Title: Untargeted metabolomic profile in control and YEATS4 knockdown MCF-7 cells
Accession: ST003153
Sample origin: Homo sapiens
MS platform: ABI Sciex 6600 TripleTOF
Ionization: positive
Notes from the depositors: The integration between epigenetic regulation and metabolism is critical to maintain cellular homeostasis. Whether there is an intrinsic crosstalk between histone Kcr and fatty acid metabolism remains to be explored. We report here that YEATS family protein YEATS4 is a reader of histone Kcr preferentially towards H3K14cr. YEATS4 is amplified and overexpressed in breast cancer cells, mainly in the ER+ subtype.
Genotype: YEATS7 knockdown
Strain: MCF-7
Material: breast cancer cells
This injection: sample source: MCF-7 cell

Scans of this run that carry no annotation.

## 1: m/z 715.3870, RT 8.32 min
48.9882 = 999
70.0656 = 999
73.9554 = 999
106.0543 = 999
184.0852 = 999
186.0813 = 999
266.2489 = 999
360.0311 = 999
467.0977 = 999
519.2914 = 999

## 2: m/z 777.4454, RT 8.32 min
62.9507 = 999
91.1081 = 999
184.0814 = 999
186.1024 = 999
234.9249 = 999
245.1404 = 999
292.1288 = 999
316.9656 = 999
318.2530 = 999
351.3166 = 999

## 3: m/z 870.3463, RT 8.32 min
70.0667 = 500
147.0951 = 500
159.8737 = 500
184.0757 = 500
204.0923 = 500
222.1197 = 500
303.1285 = 500
308.0962 = 500
356.2067 = 500
777.4466 = 999

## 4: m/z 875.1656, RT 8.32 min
53.0058 = 400
164.2119 = 200
184.0700 = 400
261.0302 = 200
356.1802 = 200
371.8625 = 200
679.9421 = 400
828.6276 = 400
835.5071 = 400
875.1718 = 999

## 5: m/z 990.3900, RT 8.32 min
209.8768 = 333
325.1292 = 999
487.1949 = 999
556.6115 = 333
591.6043 = 333
649.2285 = 333
715.6602 = 333
875.1718 = 666
875.4919 = 666
875.8080 = 999

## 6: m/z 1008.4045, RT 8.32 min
85.1198 = 500
176.1881 = 500
255.1107 = 500
293.2685 = 500
487.1639 = 999
505.2263 = 999
507.8959 = 500
554.1904 = 500
649.2320 = 999
990.5433 = 999

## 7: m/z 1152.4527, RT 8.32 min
76.0316 = 200
151.8856 = 200
153.8333 = 200
252.0715 = 400
267.7438 = 200
268.1763 = 200
460.1349 = 400
487.1763 = 599
649.2392 = 999
811.3073 = 599

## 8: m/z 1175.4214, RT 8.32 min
246.1580 = 16
274.8734 = 16
437.3795 = 16
487.1918 = 16
502.1007 = 16
531.2474 = 16
599.8572 = 16
726.1993 = 16
836.4579 = 16
1175.4117 = 999

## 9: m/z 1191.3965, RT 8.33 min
179.1854 = 123
227.2576 = 123
310.0530 = 123
336.0810 = 123
353.7469 = 123
382.7957 = 123
406.1362 = 123
611.0891 = 123
1175.4261 = 999
1191.3899 = 615

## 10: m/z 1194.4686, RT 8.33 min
325.1241 = 290
384.1552 = 290
546.2260 = 290
811.3353 = 290
852.3314 = 290
870.3598 = 581
1014.3751 = 436
1032.4078 = 581
1176.4526 = 581
1194.4624 = 999

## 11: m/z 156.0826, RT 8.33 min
56.0504 = 111
68.0499 = 53
81.0466 = 90
82.0543 = 186
83.0631 = 656
84.0845 = 30
93.0475 = 382
95.0633 = 94
110.0748 = 999

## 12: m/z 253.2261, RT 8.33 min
56.0504 = 146
68.0499 = 48
81.0492 = 71
82.0530 = 119
83.0605 = 441
93.0488 = 270
95.0715 = 48
110.0748 = 999
224.0174 = 48

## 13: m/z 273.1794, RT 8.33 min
57.0714 = 999
70.0668 = 999
75.0302 = 999
84.0832 = 500
116.0699 = 500
140.0385 = 500
174.1071 = 428
177.1466 = 428
179.0408 = 428
273.1801 = 500

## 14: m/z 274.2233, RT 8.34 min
49.9629 = 250
83.0631 = 500
84.0780 = 250
86.0612 = 250
88.0820 = 250
102.0592 = 250
112.1145 = 749
115.1255 = 250
144.1056 = 500
200.1366 = 999

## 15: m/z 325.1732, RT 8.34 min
46.0703 = 333
76.0232 = 333
82.0683 = 333
83.0132 = 333
85.0343 = 333
97.0356 = 666
105.8780 = 333
113.0375 = 333
116.1108 = 333
128.0704 = 999

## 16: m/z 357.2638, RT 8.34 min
47.9511 = 333
70.0680 = 333
72.0821 = 333
84.0832 = 666
96.9927 = 333
99.9589 = 333
112.0000 = 333
138.0549 = 333
184.0816 = 333
357.2689 = 999

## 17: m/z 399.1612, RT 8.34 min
56.0515 = 66
74.0244 = 31
97.0314 = 309
102.0578 = 289
136.0657 = 755
145.0367 = 49
250.1032 = 999
264.1003 = 41
298.1069 = 98

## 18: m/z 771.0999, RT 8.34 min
70.0668 = 500
73.9664 = 500
86.0990 = 999
120.0876 = 500
131.1552 = 500
131.9854 = 500
169.8938 = 999
185.0592 = 500
550.7656 = 999
673.1147 = 999

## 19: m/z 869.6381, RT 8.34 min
57.9004 = 500
72.0809 = 500
110.1382 = 500
147.1174 = 500
185.1510 = 500
233.1085 = 999
245.8101 = 500
252.2660 = 500
385.1976 = 500
771.1047 = 999

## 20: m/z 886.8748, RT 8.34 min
160.0748 = 250
167.8592 = 250
168.0742 = 250
204.0986 = 999
222.1053 = 500
256.9212 = 250
366.1587 = 749
378.9782 = 500
512.2227 = 749
763.4708 = 500

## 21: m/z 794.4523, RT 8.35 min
67.0554 = 65
70.0680 = 65
82.9696 = 65
84.0832 = 999
86.0951 = 65
110.0763 = 65
130.0934 = 99
144.1427 = 65
190.0866 = 65
794.4521 = 596

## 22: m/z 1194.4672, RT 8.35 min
325.1195 = 378
649.2257 = 288
708.2850 = 378
794.2778 = 378
794.4442 = 288
794.6224 = 378
852.3325 = 288
870.3360 = 378
1032.4047 = 666
1176.4879 = 999

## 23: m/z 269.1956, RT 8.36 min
67.0612 = 500
80.0314 = 500
83.0517 = 999
95.8983 = 500
123.0645 = 500
137.0677 = 999
152.0643 = 500
168.1162 = 500
178.1470 = 500
196.9684 = 500

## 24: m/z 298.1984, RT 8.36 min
61.0015 = 200
69.0320 = 200
81.0758 = 200
97.0315 = 599
136.0659 = 999
136.9361 = 599
166.0997 = 599
193.1156 = 999
239.1272 = 999
262.9302 = 400

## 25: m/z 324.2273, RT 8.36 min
41.9096 = 250
43.0149 = 250
46.0656 = 999
59.0504 = 250
74.0971 = 250
87.0406 = 250
95.0236 = 250
112.0536 = 749
149.0261 = 500
185.0594 = 500

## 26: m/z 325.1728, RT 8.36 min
82.0646 = 200
84.0846 = 200
97.0301 = 999
112.0507 = 400
114.0695 = 200
117.0137 = 200
128.0753 = 200
146.0881 = 200
163.1138 = 599
266.1371 = 400

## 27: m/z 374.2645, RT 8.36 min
46.0665 = 999
84.0833 = 500
98.9891 = 500
113.0735 = 500
136.0609 = 500
136.9279 = 500
139.0641 = 500
174.9966 = 500
216.1743 = 500
229.1859 = 500

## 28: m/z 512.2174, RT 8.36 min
70.0657 = 999
115.9035 = 999
171.0885 = 999
175.1119 = 999
183.8169 = 999
186.0875 = 999
204.1008 = 999
206.0590 = 999
258.1506 = 999
277.8692 = 999

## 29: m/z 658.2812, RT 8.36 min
70.0681 = 181
138.0600 = 90
168.0707 = 181
186.0760 = 181
192.0527 = 90
204.0928 = 999
204.8866 = 90
206.0711 = 90
366.1509 = 271
382.6865 = 181

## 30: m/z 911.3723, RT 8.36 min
121.1558 = 666
186.9358 = 333
196.7791 = 333
202.8399 = 333
204.0908 = 999
207.0002 = 333
366.1563 = 999
658.4257 = 666
690.2802 = 666
893.3610 = 666

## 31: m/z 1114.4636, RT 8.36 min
181.8482 = 500
184.0818 = 500
204.0968 = 999
209.0109 = 500
213.1373 = 500
249.9479 = 500
283.7805 = 999
528.2307 = 999
911.3746 = 999
952.3903 = 999

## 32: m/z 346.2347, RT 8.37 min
57.0714 = 39
80.9796 = 39
98.9862 = 999
112.1041 = 53
139.0425 = 86
174.9984 = 124
176.9933 = 39
181.0567 = 203
199.0704 = 53
209.1245 = 39

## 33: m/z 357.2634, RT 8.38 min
70.0657 = 126
72.0810 = 110
84.0819 = 252
124.0783 = 170
129.1031 = 66
142.0900 = 151
184.0817 = 88
229.1687 = 186
242.1552 = 88
357.2637 = 999

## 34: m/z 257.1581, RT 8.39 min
41.0371 = 250
56.0504 = 250
63.8876 = 250
67.9561 = 250
70.0692 = 500
78.0436 = 500
84.0845 = 999
98.9792 = 500
136.9393 = 749
151.0849 = 500

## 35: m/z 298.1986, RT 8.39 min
61.0124 = 97
122.0841 = 97
136.0658 = 644
136.9376 = 470
166.1068 = 243
178.1075 = 146
193.1155 = 999
194.1010 = 146
239.1183 = 705
262.9323 = 146

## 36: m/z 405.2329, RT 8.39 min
97.0273 = 799
113.0540 = 400
133.1018 = 400
144.1884 = 200
144.8456 = 200
258.1911 = 400
295.1443 = 400
312.0959 = 400
334.1442 = 799
405.2367 = 999

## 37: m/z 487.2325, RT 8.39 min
85.0331 = 109
128.0768 = 145
144.0736 = 145
145.1011 = 260
163.1137 = 999
205.1259 = 182
289.1488 = 145
307.1649 = 182
325.1753 = 145
487.2267 = 145

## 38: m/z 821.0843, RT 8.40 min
70.0680 = 785
72.0809 = 785
84.0445 = 785
86.0977 = 785
104.0536 = 785
110.0364 = 500
120.8635 = 500
136.0820 = 500
631.5643 = 785
704.8887 = 999

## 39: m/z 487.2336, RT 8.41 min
85.0291 = 183
100.0798 = 93
128.0735 = 250
145.1043 = 228
163.1117 = 999
205.1277 = 117
289.1604 = 117
307.1621 = 117
325.1775 = 117
487.2386 = 153

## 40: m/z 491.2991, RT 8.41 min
70.0680 = 444
144.1005 = 291
163.1117 = 291
184.0815 = 444
324.7545 = 291
340.7087 = 291
370.0114 = 291
420.2251 = 444
474.2875 = 444
491.2984 = 999

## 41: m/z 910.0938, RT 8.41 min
96.0083 = 396
216.9247 = 396
381.7654 = 396
395.9373 = 396
396.3877 = 396
510.4395 = 396
652.8865 = 396
796.8221 = 396
817.7734 = 396
910.1008 = 999

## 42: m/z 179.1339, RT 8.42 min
56.0514 = 500
57.0735 = 500
60.0763 = 500
70.0679 = 500
78.9837 = 500
88.0239 = 500
96.0330 = 500
106.0341 = 500
120.0860 = 999
152.0745 = 500

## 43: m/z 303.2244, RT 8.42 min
40.9561 = 333
84.0844 = 333
98.0292 = 333
114.0378 = 333
120.0583 = 333
175.1265 = 333
185.0438 = 333
240.1079 = 999
241.1260 = 333
257.1666 = 333

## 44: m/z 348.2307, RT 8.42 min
70.0656 = 49
98.9861 = 35
136.0656 = 999

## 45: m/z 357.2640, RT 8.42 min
70.0656 = 172
72.0833 = 115
84.0831 = 229
124.0797 = 172
136.0656 = 493
142.0948 = 172
184.0758 = 115
229.1620 = 172
242.1505 = 115
357.2607 = 999

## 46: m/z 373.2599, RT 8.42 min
61.0014 = 333
84.0831 = 333
100.0811 = 666
123.0580 = 666
128.0735 = 333
178.0735 = 666
218.0044 = 666
228.1802 = 666
343.2426 = 999
357.2713 = 666

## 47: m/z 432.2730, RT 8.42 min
46.0349 = 200
67.0646 = 200
89.0634 = 200
90.0209 = 200
113.8457 = 200
120.8712 = 200
129.1078 = 400
155.0875 = 200
175.1320 = 400
432.2776 = 999

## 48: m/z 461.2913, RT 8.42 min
50.0513 = 333
55.9305 = 333
85.1043 = 333
129.1062 = 666
133.0011 = 666
217.2063 = 666
346.0264 = 666
358.6646 = 666
432.2805 = 666
444.2666 = 999

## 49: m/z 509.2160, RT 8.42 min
70.0644 = 200
97.0327 = 400
118.8923 = 200
136.0656 = 999
137.0691 = 400
184.0758 = 400
198.9433 = 400
411.0367 = 599
429.0491 = 400
472.9662 = 400

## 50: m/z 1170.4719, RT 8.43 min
129.0216 = 666
273.8376 = 666
343.1359 = 666
487.1827 = 666
590.8391 = 666
693.6208 = 666
907.1098 = 666
977.5604 = 666
991.3666 = 666
1157.9202 = 999

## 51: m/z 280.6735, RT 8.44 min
57.0703 = 184
60.0458 = 646
84.0831 = 394
136.0656 = 170
149.0258 = 591
150.0311 = 999
151.0312 = 408
172.1118 = 156
244.9183 = 150
262.9366 = 143

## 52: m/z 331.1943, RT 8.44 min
70.0667 = 163
72.0820 = 98
84.0818 = 65
85.0796 = 163
86.0376 = 65
98.9874 = 999
156.1568 = 130
182.0866 = 98
184.0813 = 130
185.0838 = 98

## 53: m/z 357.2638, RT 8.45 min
70.0679 = 116
72.0832 = 242
84.0831 = 179
124.0780 = 98
129.1077 = 47
142.0863 = 180
229.1640 = 209
242.1547 = 76
298.1913 = 42
357.2604 = 999

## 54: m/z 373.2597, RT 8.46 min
70.0655 = 191
84.0830 = 138
88.0792 = 334
100.0782 = 487
123.0610 = 125
158.0857 = 162
244.1730 = 88
245.1601 = 211
343.2449 = 527
373.2593 = 999

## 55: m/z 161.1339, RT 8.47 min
56.0503 = 54
67.0564 = 42
72.0832 = 746
84.0830 = 999
98.1001 = 70

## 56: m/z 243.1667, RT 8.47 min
56.0482 = 282
58.0672 = 424
60.0839 = 282
70.0667 = 706
72.0808 = 282
82.0656 = 424
84.0843 = 999
128.0718 = 424
184.0775 = 706
241.1781 = 424

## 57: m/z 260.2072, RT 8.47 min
72.0462 = 37
84.0830 = 999
98.9776 = 443
100.0782 = 850
136.9308 = 37
144.1037 = 506
171.1542 = 120

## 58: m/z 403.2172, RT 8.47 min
70.0667 = 133
98.9790 = 107
156.1550 = 107
187.1140 = 214
258.1883 = 999
288.1573 = 107
332.1427 = 486
349.1939 = 80
357.2258 = 107
359.2287 = 80

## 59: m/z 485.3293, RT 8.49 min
72.0857 = 74
97.0327 = 257
110.0777 = 74
122.0700 = 142
147.1190 = 74
280.1787 = 122
289.0290 = 74
364.0182 = 95
476.7667 = 95
485.3264 = 999

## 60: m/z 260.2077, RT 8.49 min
72.0463 = 48
84.0818 = 721
98.9777 = 210
100.0783 = 999
136.9326 = 40
144.1055 = 420
171.1562 = 72

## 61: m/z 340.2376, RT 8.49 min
70.0668 = 64
71.0726 = 64
84.0844 = 64
86.0990 = 409
98.9819 = 96
218.9267 = 96
236.9390 = 161
262.9548 = 999
280.9649 = 194
322.0224 = 129

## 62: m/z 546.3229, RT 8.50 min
123.9607 = 99
169.0849 = 50
175.0149 = 50
179.0125 = 50
288.7447 = 99
330.1968 = 99
418.2252 = 99
459.5444 = 99
529.2930 = 99
546.3281 = 999

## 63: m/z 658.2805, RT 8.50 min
151.8233 = 333
162.0455 = 333
168.0649 = 333
168.8639 = 333
174.2015 = 333
179.8200 = 333
204.0924 = 999
481.7231 = 666
493.3002 = 666
546.3281 = 666

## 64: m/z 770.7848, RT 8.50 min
70.0691 = 999
130.0885 = 999
155.0752 = 500
161.8684 = 500
178.1261 = 500
195.7785 = 500
384.1553 = 999
471.1249 = 999
673.1214 = 999
746.3798 = 999

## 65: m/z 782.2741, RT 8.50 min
70.0656 = 666
110.0747 = 666
400.8095 = 666
403.2413 = 666
564.2872 = 666
612.8833 = 666
669.4365 = 666
693.5432 = 666
770.7606 = 999
782.2703 = 999

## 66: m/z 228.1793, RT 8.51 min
61.9191 = 500
70.0667 = 999
80.0514 = 500
95.0631 = 999
101.9995 = 500
112.8895 = 500
145.0111 = 500
159.9395 = 500
165.0649 = 500
184.0147 = 500

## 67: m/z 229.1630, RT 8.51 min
55.0542 = 333
56.9769 = 333
58.0651 = 666
60.0828 = 333
67.0565 = 333
70.0679 = 999
71.0536 = 333
81.0630 = 333
84.0870 = 333
183.1635 = 666

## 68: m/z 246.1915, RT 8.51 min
58.0662 = 260
59.0740 = 32
60.0817 = 71
82.0669 = 43
84.0818 = 127
85.0550 = 31
100.0783 = 999
117.1046 = 718
118.0907 = 68
128.0734 = 33

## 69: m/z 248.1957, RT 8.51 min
58.0673 = 133
60.0817 = 100
84.0844 = 133
85.0524 = 133
100.0797 = 999
101.0832 = 100
117.1046 = 601
118.0876 = 133
246.1911 = 166
248.1974 = 190

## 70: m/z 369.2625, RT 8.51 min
45.9044 = 152
66.0956 = 76
84.0844 = 228
100.0825 = 76
116.1091 = 152
130.0933 = 152
175.1208 = 152
241.1673 = 152
321.8356 = 152
369.2600 = 999

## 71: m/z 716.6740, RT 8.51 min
70.0691 = 500
84.0870 = 500
104.0564 = 500
149.0806 = 500
162.9017 = 500
171.9495 = 500
187.1602 = 500
215.1502 = 500
260.1092 = 999
340.9005 = 500

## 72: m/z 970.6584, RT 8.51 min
202.8494 = 999
208.8966 = 500
222.0421 = 500
230.1224 = 999
375.0183 = 999
552.7521 = 999
554.0183 = 999
726.9531 = 999
729.2056 = 999
838.2025 = 999

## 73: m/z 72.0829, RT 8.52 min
41.0704 = 214
42.0361 = 500
42.9973 = 214
46.0140 = 250
47.9520 = 214
49.9231 = 214
51.9116 = 214
56.8984 = 250
57.0618 = 214
72.0844 = 999

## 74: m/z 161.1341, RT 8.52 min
72.0832 = 999
84.0831 = 683

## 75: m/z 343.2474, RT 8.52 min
56.0524 = 67
60.0806 = 135
70.0703 = 67
72.0844 = 999
84.0818 = 699
86.0442 = 67
128.0750 = 135
144.1038 = 135
220.0446 = 135
240.2341 = 135

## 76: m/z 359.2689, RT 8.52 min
60.0806 = 182
85.0874 = 182
148.0751 = 182
184.0776 = 990
185.0800 = 272
186.1120 = 182
220.9086 = 182
230.1842 = 182
244.0063 = 272
359.2688 = 999

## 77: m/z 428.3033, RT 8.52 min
136.0656 = 999
348.0840 = 137
428.3011 = 62

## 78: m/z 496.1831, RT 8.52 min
41.9723 = 158
51.9268 = 79
68.0568 = 79
89.9088 = 158
100.0797 = 79
100.9490 = 79
136.0623 = 315
246.1911 = 999
405.0097 = 158
406.8786 = 237

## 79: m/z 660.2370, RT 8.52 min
56.0524 = 237
70.0656 = 999
72.0844 = 356
82.9324 = 237
84.0483 = 474
86.1002 = 593
102.0563 = 356
129.1061 = 954
187.1506 = 356
260.1160 = 474

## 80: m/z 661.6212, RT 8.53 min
55.0573 = 999
55.9073 = 500
56.0514 = 500
61.0112 = 999
64.9443 = 500
70.0303 = 500
72.0856 = 999
84.0483 = 999
86.1002 = 999
129.1045 = 999

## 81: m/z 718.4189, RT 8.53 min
70.0703 = 999
86.1002 = 666
104.0564 = 666
157.1524 = 333
168.0867 = 333
177.8185 = 333
193.8697 = 333
201.1297 = 666
260.1273 = 666
564.7242 = 666

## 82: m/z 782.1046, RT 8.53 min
70.0656 = 999
72.0808 = 666
86.0976 = 666
104.0550 = 999
129.0997 = 666
136.0819 = 666
345.7491 = 666
420.9194 = 666
725.9682 = 999
782.1008 = 999

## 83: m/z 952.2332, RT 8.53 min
70.0679 = 399
89.9875 = 399
781.6450 = 599
781.9200 = 999
782.0930 = 399
782.2895 = 399
834.0979 = 399
913.9453 = 599
921.7113 = 399
949.5060 = 399

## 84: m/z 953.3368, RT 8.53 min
84.0470 = 666
101.1383 = 666
104.0521 = 666
215.1460 = 666
260.1091 = 666
373.1943 = 666
444.4174 = 666
484.2400 = 999
501.2570 = 666
552.3457 = 666

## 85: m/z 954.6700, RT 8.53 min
615.0942 = 222
819.4133 = 222
848.3602 = 222
952.0584 = 222
952.1799 = 222
952.5572 = 222
952.6699 = 222
952.7958 = 222
952.9086 = 333
953.1255 = 999

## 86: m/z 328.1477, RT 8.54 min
56.8942 = 333
57.0777 = 333
75.9349 = 333
83.1129 = 333
98.9861 = 333
137.8236 = 333
138.0663 = 333
225.1101 = 666
254.1464 = 999
292.1408 = 666

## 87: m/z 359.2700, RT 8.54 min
72.0868 = 102
74.0920 = 102
84.0831 = 102
112.9716 = 102
124.0796 = 102
131.0938 = 102
184.0795 = 512
185.0876 = 205
244.1731 = 205
359.2661 = 999

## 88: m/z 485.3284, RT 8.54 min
70.0644 = 80
72.0797 = 80
176.1377 = 80
185.0781 = 80
256.1398 = 80
339.2470 = 80
346.0027 = 80
357.2604 = 80
426.2646 = 80
485.3323 = 999

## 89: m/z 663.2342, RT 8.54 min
56.0514 = 999
70.0691 = 999
72.0880 = 999
86.1028 = 999
129.1013 = 999
136.0786 = 999
260.1159 = 999
297.2530 = 999
387.2076 = 999
392.2154 = 999

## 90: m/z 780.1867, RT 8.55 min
70.0644 = 666
72.0820 = 999
86.0989 = 666
102.0577 = 500
104.0536 = 500
129.1061 = 500
201.1297 = 500
260.1159 = 500
661.9340 = 666
726.9909 = 500

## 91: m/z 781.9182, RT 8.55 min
70.0679 = 999
72.0808 = 666
84.0457 = 666
86.1002 = 666
102.0562 = 666
104.0536 = 666
120.0844 = 666
142.1366 = 666
779.8268 = 999
780.0898 = 999

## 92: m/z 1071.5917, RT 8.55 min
56.9726 = 203
149.0823 = 203
466.5268 = 203
734.1703 = 203
780.1134 = 203
780.2744 = 203
781.7354 = 999
782.0065 = 405
841.6848 = 203
1061.1482 = 203

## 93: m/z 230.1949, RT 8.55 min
56.0503 = 330
67.0530 = 165
70.0714 = 330
72.0856 = 165
72.8777 = 165
75.0301 = 330
82.0707 = 496
84.0831 = 826
98.0988 = 330
142.0914 = 999

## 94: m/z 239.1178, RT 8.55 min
45.0354 = 142
53.0130 = 142
56.9472 = 142
72.0761 = 142
80.0538 = 142
82.0593 = 142
84.0947 = 142
98.9776 = 999
126.0568 = 283
138.9693 = 283

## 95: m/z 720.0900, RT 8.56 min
71.0738 = 999
84.0457 = 999
127.9557 = 500
129.1109 = 500
135.0559 = 500
135.1637 = 500
142.1333 = 500
149.0737 = 500
244.9643 = 999
494.1055 = 999

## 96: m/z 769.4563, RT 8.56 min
47.0290 = 999
70.0691 = 999
72.0808 = 999
84.0508 = 999
187.1525 = 500
190.8835 = 500
197.1829 = 500
198.0660 = 500
199.1454 = 500
769.4496 = 999

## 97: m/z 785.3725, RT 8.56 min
70.0585 = 999
86.0963 = 999
190.1599 = 500
193.1600 = 500
193.8443 = 500
528.9272 = 999
551.6885 = 999
630.3741 = 999
633.0374 = 999
769.3638 = 999

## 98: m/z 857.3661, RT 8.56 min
72.0808 = 318
86.0989 = 318
104.0536 = 318
669.4215 = 477
678.4183 = 999
678.7514 = 636
817.2302 = 477
817.3507 = 636
854.8687 = 477
855.6044 = 477

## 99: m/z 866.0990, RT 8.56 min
230.7538 = 200
233.7308 = 200
246.2307 = 200
259.9369 = 200
264.2209 = 200
809.9426 = 400
857.2042 = 799
857.5170 = 999
857.7104 = 599
858.0232 = 400

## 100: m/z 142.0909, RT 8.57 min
44.0533 = 666
55.0532 = 333
59.9141 = 333
69.0470 = 999
72.0427 = 333
77.0336 = 333
78.9799 = 333
81.8850 = 333
82.0669 = 333
96.0839 = 666
